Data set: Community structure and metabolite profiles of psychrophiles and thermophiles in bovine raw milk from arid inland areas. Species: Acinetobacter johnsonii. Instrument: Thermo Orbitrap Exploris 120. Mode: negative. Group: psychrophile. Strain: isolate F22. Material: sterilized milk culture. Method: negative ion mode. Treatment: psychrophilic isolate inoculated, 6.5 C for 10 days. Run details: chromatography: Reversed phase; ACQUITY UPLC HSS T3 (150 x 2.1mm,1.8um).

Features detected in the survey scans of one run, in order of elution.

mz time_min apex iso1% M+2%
383.144 5.54 2.8e4 - -
921.523 5.54 2.6e4 - -
483.049 5.54 2.3e4 - -
278.222 5.54 2.2e4 - -
405.232 5.54 2.1e4 - -
683.010 5.54 1.9e4 - -
806.305 5.54 1.7e4 - -
114.020 5.54 1.7e4 - -
182.010 5.54 1.4e4 - -
293.213 5.55 6.0e4 - -
279.164 5.55 3.8e4 - -
315.022 5.55 2.5e4 - -
479.020 5.55 2.3e4 - -
173.051 5.55 2.2e4 - -
177.041 5.55 2.0e4 - -
136.899 5.55 1.9e4 - -
164.072 5.55 1.5e4 - -
356.020 5.55 3.0e4 - -
433.194 5.55 2.8e4 - -
115.004 5.55 2.3e4 - -
212.105 5.55 2.1e4 - -
300.255 5.55 7.3e4 - -
281.126 5.55 2.8e4 - -
623.043 5.55 2.5e4 - -
629.174 5.55 2.4e4 - -
257.070 5.55 2.2e4 - -
452.090 5.55 1.8e4 - -
929.197 5.56 5.9e4 44 -
731.230 5.56 2.1e4 - -
499.293 5.56 1.8e4 - -
162.914 5.56 1.5e4 - -
669.268 5.56 1.3e5 43 -
351.222 5.56 6.5e4 - -
605.033 5.56 3.8e4 - -
215.877 5.56 2.2e4 - -
238.892 5.56 2.1e4 - -
298.880 5.56 2.0e4 - -
199.134 5.56 2.0e4 - -
464.096 5.56 1.9e4 - -
211.099 5.56 1.6e4 - -
